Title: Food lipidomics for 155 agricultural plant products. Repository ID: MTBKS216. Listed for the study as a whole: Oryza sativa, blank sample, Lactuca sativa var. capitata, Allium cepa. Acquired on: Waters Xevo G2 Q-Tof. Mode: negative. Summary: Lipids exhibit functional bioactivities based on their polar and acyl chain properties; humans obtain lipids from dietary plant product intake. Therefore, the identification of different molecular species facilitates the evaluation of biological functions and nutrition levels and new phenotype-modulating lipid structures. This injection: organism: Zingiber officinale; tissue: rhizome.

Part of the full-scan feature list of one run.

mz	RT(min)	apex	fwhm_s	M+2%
1023.705	5.66	5.5e2	2	-
887.671	5.66	5.1e2	4	-
828.597	5.66	2.8e2	5	-
1006.716	5.66	4.7e2	2	-
714.623	5.66	4.4e2	3	-
1273.882	5.66	2.8e2	2	-
159.978	5.66	2.1e2	6	-
714.613	5.67	6.7e2	2	-
299.200	5.67	3.8e2	2	-
1097.660	5.67	2.3e2	5	-
698.624	5.67	4.2e2	2	-
641.586	5.67	2.5e2	1	-
123.058	5.67	2.3e2	2	-
693.444	5.67	6.1e2	3	-
880.644	5.67	2.5e2	2	-
903.681	5.67	1.9e2	1	-
731.620	5.68	1.9e2	2	-
814.605	5.68	8.2e2	5	-
713.596	5.68	5.3e2	2	-
1058.760	5.68	3.5e2	2	-
1345.929	5.68	2.4e2	2	-
831.633	5.68	2.2e2	2	-
779.600	5.69	2.9e2	2	-
187.940	5.69	2.0e2	2	-
765.646	5.69	7.3e2	2	-
937.661	5.69	4.0e2	2	-
640.595	5.69	3.6e2	3	-
764.645	5.69	3.6e2	2	-
1124.774	5.69	3.5e2	2	-
902.677	5.70	8.2e2	4	-
839.676	5.70	5.8e2	2	-
810.591	5.70	4.4e2	2	-
718.593	5.70	8.7e2	3	-
1057.781	5.70	7.1e2	2	-
1044.746	5.70	5.2e2	2	-
765.629	5.70	4.2e2	4	-
144.884	5.70	4.0e2	3	-
769.611	5.70	5.5e2	3	-
898.627	5.70	4.3e2	4	-
1039.763	5.70	3.3e2	3	-
832.642	5.70	2.8e2	2	-
938.648	5.70	2.5e2	2	-
768.595	5.71	7.6e2	2	-
876.666	5.71	7.3e2	3	-
1289.868	5.71	5.5e2	2	-
1122.794	5.71	4.0e2	4	-
144.881	5.71	2.7e2	6	-
1122.784	5.71	4.8e2	5	-
800.584	5.71	3.5e2	3	-
1149.794	5.71	3.4e2	2	-
815.605	5.71	3.3e2	5	-
320.717	5.71	2.8e2	8	-
1319.926	5.71	2.2e2	3	-
602.530	5.71	1.9e2	3	-
778.592	5.72	7.1e2	4	-
697.487	5.72	3.9e2	2	-
832.634	5.72	3.5e2	3	-
820.633	5.72	2.3e2	2	-
1012.745	5.72	1.7e2	1	-
1288.859	5.72	6.4e2	6	-
1290.883	5.72	4.9e2	3	-
1149.813	5.72	2.7e2	2	-
1010.699	5.72	2.6e2	7	-
922.695	5.72	1.6e2	2	-
180.842	5.72	6.2e2	6	-
815.622	5.72	4.0e2	2	-
1039.738	5.72	2.8e2	6	-
844.638	5.73	3.9e2	5	-
1029.729	5.73	2.3e2	3	-
1051.748	5.74	3.7e2	6	-
954.734	5.76	7.2e2	4	-
930.723	5.76	5.0e2	5	-
985.706	5.76	4.8e2	6	-
958.721	5.76	3.4e2	6	-
322.713	5.76	3.2e2	7	-
142.885	5.76	3.1e2	6	-
988.630	5.76	2.6e2	5	-
699.489	5.76	2.1e2	5	-
1544.165	5.76	1.7e2	5	-
1038.746	5.78	5.9e2	8	-
1051.556	5.78	5.5e2	5	-
1048.567	5.78	4.8e2	6	-
144.880	5.78	3.2e2	5	-
137.011	5.78	2.5e2	5	-
1273.867	5.78	2.5e2	5	-
985.691	5.79	3.0e2	6	-
887.649	5.81	4.7e2	6	-
1090.713	5.81	3.8e2	5	-
1028.745	5.81	3.5e2	5	-
1063.696	5.82	4.1e2	7	-
696.473	5.83	7.5e2	2	-
1045.777	5.83	3.0e2	5	-
124.053	5.83	2.5e2	2	-
824.614	5.83	1.7e2	5	-
1075.744	5.83	8.6e2	6	-
859.617	5.83	4.3e2	5	-
669.448	5.83	3.7e2	4	-
861.611	5.83	3.1e2	4	-
1141.721	5.83	2.9e2	3	-
1125.704	5.83	2.7e2	6	-
886.648	5.84	7.6e2	6	-
883.673	5.84	3.4e2	2	-
109.044	5.84	7.8e2	1	-
1125.684	5.84	1.6e2	4	-
882.640	5.85	6.1e2	4	-
859.639	5.85	4.9e2	4	-
1039.753	5.85	2.8e2	5	-
824.633	5.85	1.8e2	2	-
1007.736	5.85	5.7e2	3	-
144.885	5.85	3.5e2	4	-
696.466	5.86	6.8e2	1	-
1057.768	5.86	4.6e2	3	-
1022.712	5.86	4.2e2	2	-
1038.766	5.86	3.9e2	2	-
693.453	5.86	2.9e2	3	-
322.720	5.86	2.0e2	3	-
771.643	5.86	1.8e2	2	-
871.631	5.86	8.3e2	5	-
997.701	5.86	4.0e2	5	-
803.552	5.86	2.8e2	2	-
780.589	5.86	5.5e2	3	-
1008.733	5.86	3.8e2	4	-
813.607	5.86	3.8e2	8	-
826.561	5.86	2.4e2	4	-
1024.734	5.87	8.0e2	10	-
797.602	5.87	5.0e2	2	-
844.622	5.87	4.6e2	4	-
1001.730	5.87	3.3e2	1	-
802.570	5.87	2.8e2	2	-
1315.901	5.87	1.6e2	4	-
689.601	5.87	2.2e2	3	-
159.981	5.87	2.0e2	2	-
828.551	5.87	1.8e2	3	-
715.618	5.88	8.3e2	4	-
812.609	5.88	7.0e2	7	-
700.646	5.88	5.6e2	2	-
1056.752	5.88	5.5e2	3	-
872.617	5.88	4.7e2	2	-
698.484	5.88	3.1e2	1	-
768.648	5.88	4.4e2	2	-
1058.778	5.88	2.6e2	3	-
485.288	5.88	2.2e2	2	-
672.473	5.88	8.0e2	3	-
1399.905	5.88	4.0e2	2	-
918.702	5.89	2.3e2	3	-
892.674	5.89	1.9e2	2	-
142.887	5.89	1.8e2	2	-
720.603	5.89	6.7e2	2	-
699.497	5.89	3.7e2	1	-
101.938	5.89	2.6e2	4	-
1400.928	5.89	2.1e2	3	-
320.720	5.90	7.7e2	2	-
767.653	5.90	3.5e2	4	-
1525.154	5.90	2.2e2	7	-
1039.767	5.90	2.0e2	2	-
1025.740	5.90	6.1e2	10	-
952.722	5.90	4.6e2	3	-
106.040	5.90	2.2e2	2	-
673.466	5.91	2.7e2	3	-
1032.547	5.91	2.4e2	4	-
855.622	5.91	2.1e2	2	-
1400.956	5.91	3.5e2	2	-
142.882	5.91	3.0e2	4	-
855.697	5.91	2.1e2	4	-
757.630	5.92	6.6e2	4	-
665.625	5.92	4.3e2	6	-
1026.728	5.92	4.1e2	10	-
970.630	5.92	2.1e2	5	-
825.598	5.95	6.7e2	4	-
937.715	5.95	5.0e2	7	-
951.654	5.95	4.4e2	5	-
730.607	5.97	5.5e2	4	-
912.695	5.97	4.7e2	5	-
695.639	5.97	3.2e2	4	-
922.682	5.98	2.7e2	8	-
134.035	5.98	1.7e2	9	-
811.619	5.99	5.6e2	8	-
913.679	5.99	2.6e2	4	-
1399.907	5.99	2.2e2	5	-
921.690	6.00	3.4e2	4	-
926.699	6.00	3.2e2	4	-
587.503	6.01	6.6e2	4	-
989.724	6.01	3.4e2	4	-
1006.738	6.01	2.4e2	2	-
1054.761	6.02	7.5e2	5	-
1025.721	6.02	6.8e2	5	-
979.737	6.02	2.9e2	3	-
1045.702	6.02	2.3e2	2	-
1400.924	6.02	2.3e2	4	-
1088.747	6.03	7.2e2	4	-
699.493	6.03	4.1e2	5	-
485.285	6.03	3.7e2	4	-
999.710	6.03	2.8e2	4	-
137.005	6.03	1.6e2	4	-
835.619	6.04	6.8e2	3	-
981.694	6.04	3.5e2	3	-
838.632	6.04	3.0e2	3	-
948.714	6.04	2.9e2	4	-
136.051	6.04	2.9e2	3	-
860.661	6.05	3.3e2	2	-
1066.775	6.05	3.1e2	3	-
828.637	6.05	3.0e2	2	-
107.024	6.05	1.8e2	3	-
1170.823	6.05	1.7e2	2	-
983.725	6.06	6.1e2	6	-
1043.788	6.06	4.9e2	2	-
1050.736	6.06	4.1e2	4	-
947.708	6.06	3.6e2	6	-
814.631	6.06	2.6e2	3	-
1124.782	6.06	7.1e2	4	-
299.204	6.06	6.3e2	2	-
322.713	6.06	4.1e2	2	-
920.698	6.06	3.6e2	1	-
673.479	6.06	3.4e2	12	-
1055.767	6.06	2.8e2	4	-
812.621	6.06	2.6e2	5	-
1015.728	6.06	2.2e2	5	-
889.661	6.06	1.8e2	2	-
978.736	6.06	6.6e2	4	-
862.645	6.06	3.9e2	5	-
1104.725	6.06	2.1e2	4	-
1347.950	6.06	2.0e2	2	-
1346.923	6.06	1.8e2	2	-
180.842	6.07	6.7e2	2	-
1075.748	6.07	6.4e2	4	-
1067.787	6.07	2.8e2	3	-
1003.735	6.07	2.2e2	2	-
887.651	6.07	2.0e2	8	-
900.654	6.07	6.9e2	3	-
1125.784	6.07	4.7e2	2	-
836.640	6.07	3.9e2	3	-
1318.910	6.07	1.9e2	2	-
1026.748	6.08	4.0e2	2	-
1138.749	6.08	2.4e2	3	-
1139.721	6.08	1.7e2	5	-
980.694	6.08	5.3e2	3	-
1077.743	6.08	4.4e2	3	-
899.653	6.08	4.1e2	7	-
669.451	6.08	3.5e2	2	-
799.623	6.08	2.0e2	4	-
107.026	6.08	1.8e2	2	-
750.676	6.09	4.4e2	1	-
863.642	6.09	3.0e2	3	-
109.041	6.09	5.7e2	7	-
1043.769	6.09	4.7e2	6	-
1076.752	6.10	4.3e2	4	-
760.634	6.10	3.2e2	4	-
1092.721	6.10	1.6e2	4	-
732.630	6.11	5.2e2	4	-
696.656	6.11	4.5e2	7	-
699.502	6.11	2.5e2	3	-
1141.700	6.11	2.5e2	3	-
743.666	6.12	3.8e2	7	-
900.702	6.12	2.6e2	4	-
142.887	6.12	1.8e2	3	-
764.607	6.13	7.6e2	6	-
997.710	6.13	4.3e2	2	-
485.289	6.13	2.4e2	6	-
740.652	6.13	1.6e2	3	-
765.665	6.13	1.6e2	6	-
1400.912	6.14	2.5e2	6	-
1157.809	6.14	2.4e2	7	-
144.880	6.15	5.8e2	5	-
907.674	6.15	2.8e2	7	-
873.673	6.17	6.5e2	7	-
727.668	6.17	2.2e2	6	-
1156.819	6.19	4.6e2	6	-
852.639	6.19	4.1e2	7	-
889.678	6.19	2.2e2	12	-
741.630	6.21	5.2e2	8	-
744.621	6.21	4.2e2	7	-
771.647	6.22	7.2e2	9	-
1129.708	6.22	6.3e2	6	-
1127.733	6.22	4.1e2	6	-
1223.849	6.22	3.3e2	4	-
875.673	6.22	2.1e2	7	-
1097.739	6.23	3.8e2	4	-
299.199	6.23	3.7e2	4	-
944.736	6.25	5.2e2	4	-
912.710	6.25	3.7e2	8	-
911.695	6.25	3.6e2	4	-
1399.912	6.25	1.6e2	9	-
915.686	6.26	4.2e2	5	-
485.288	6.26	3.8e2	2	-
1138.801	6.27	7.8e2	4	-
904.675	6.27	2.6e2	5	-
945.751	6.27	2.0e2	5	-
697.482	6.27	5.2e2	3	-
825.644	6.27	4.0e2	8	-
1150.808	6.27	2.4e2	2	-
1118.768	6.28	6.0e2	2	-
870.625	6.28	5.1e2	11	-
180.838	6.28	4.9e2	2	-
898.661	6.28	3.7e2	3	-
1153.734	6.28	3.3e2	3	-
1092.749	6.28	8.2e2	7	31
902.679	6.28	7.2e2	4	-
888.682	6.28	6.0e2	4	-
1169.761	6.28	3.5e2	2	-
877.652	6.29	7.5e2	4	-
1091.745	6.29	7.1e2	5	-
320.707	6.29	4.8e2	3	-
826.654	6.29	2.6e2	2	-
101.931	6.29	1.8e2	2	-
802.559	6.29	1.7e2	5	-
1055.768	6.29	8.6e2	7	-
693.453	6.29	2.5e2	15	-
699.495	6.30	3.4e2	14	-
899.722	6.30	3.4e2	6	-
134.037	6.31	2.8e2	4	-
180.844	6.32	6.3e2	2	-
109.042	6.32	6.2e2	3	-
452.452	6.32	6.1e2	2	-
451.454	6.32	5.2e2	2	-
698.490	6.32	2.9e2	3	-
1215.749	6.32	1.9e2	3	-
1401.953	6.32	1.8e2	4	-
903.686	6.32	7.4e2	2	-
1344.936	6.32	7.0e2	4	-
1124.800	6.32	6.7e2	4	-
916.668	6.32	4.3e2	2	-
916.709	6.32	2.5e2	3	-
802.573	6.33	6.2e2	1	-
1172.842	6.33	3.0e2	4	-
860.675	6.33	2.9e2	2	-
739.460	6.33	2.5e2	2	-
900.696	6.33	2.1e2	2	-
916.691	6.33	2.0e2	4	-
136.051	6.33	1.7e2	6	-
697.655	6.33	2.7e2	4	-
670.461	6.33	2.6e2	2	-
1316.937	6.33	1.7e2	3	-
696.472	6.34	5.1e2	10	-
1314.931	6.34	4.2e2	1	-
826.561	6.34	3.3e2	5	-
1156.800	6.34	2.9e2	3	-
1008.731	6.34	2.9e2	2	-
1223.841	6.34	2.2e2	2	-
130.042	6.34	1.8e2	2	-
1151.809	6.34	1.8e2	3	-
842.648	6.34	6.0e2	6	-
197.805	6.34	3.0e2	2	-
1157.831	6.34	2.0e2	4	-
980.752	6.35	5.9e2	1	-
696.655	6.35	3.8e2	4	-
1117.824	6.35	2.6e2	4	-
320.716	6.35	2.4e2	5	-
1056.777	6.35	2.4e2	3	-
158.975	6.35	6.9e2	5	-
841.647	6.35	6.4e2	4	-
1345.925	6.35	5.2e2	2	-
915.697	6.35	4.2e2	1	-
828.635	6.35	3.3e2	3	-
1057.796	6.35	2.5e2	2	-
1125.796	6.35	5.2e2	6	-
872.646	6.35	3.8e2	1	-
693.446	6.35	2.8e2	4	-
1091.761	6.35	2.5e2	2	-
1042.766	6.36	3.1e2	4	-
191.021	6.36	2.3e2	5	-
697.478	6.36	4.5e2	2	-
669.449	6.36	3.3e2	12	-
778.624	6.36	2.5e2	2	-
1346.948	6.36	2.0e2	2	-
109.040	6.37	5.3e2	4	-
904.658	6.37	5.2e2	3	-
1052.765	6.37	3.9e2	2	-
711.678	6.37	3.6e2	3	-
1018.767	6.37	1.6e2	3	-
1124.793	6.37	7.8e2	2	-
748.644	6.37	3.7e2	4	-
808.638	6.37	2.7e2	3	-
802.557	6.37	2.5e2	4	-
1172.814	6.37	2.5e2	3	-
1090.756	6.37	1.9e2	2	-
1152.836	6.38	1.9e2	3	-
1200.835	6.39	3.4e2	5	-
299.205	6.40	6.7e2	6	-
1074.755	6.40	5.4e2	4	-
1009.761	6.40	4.1e2	4	-
1073.741	6.41	4.9e2	6	-
740.682	6.41	4.3e2	7	-
1041.734	6.41	3.7e2	6	-
1090.736	6.42	4.0e2	4	-
1165.753	6.42	3.2e2	4	-
694.643	6.42	2.5e2	3	-
1147.649	6.43	3.8e2	5	-
1149.637	6.43	3.7e2	5	-
873.680	6.43	3.4e2	11	-
692.655	6.43	3.3e2	3	-
1171.815	6.43	5.8e2	6	-
728.626	6.43	5.2e2	6	-
322.715	6.43	2.6e2	4	-
755.640	6.44	4.6e2	3	-
852.639	6.44	3.0e2	5	-
1009.776	6.46	5.9e2	6	-
134.033	6.46	2.2e2	3	-
1070.763	6.47	7.0e2	7	-
914.680	6.47	5.0e2	6	-
696.476	6.47	4.2e2	5	-
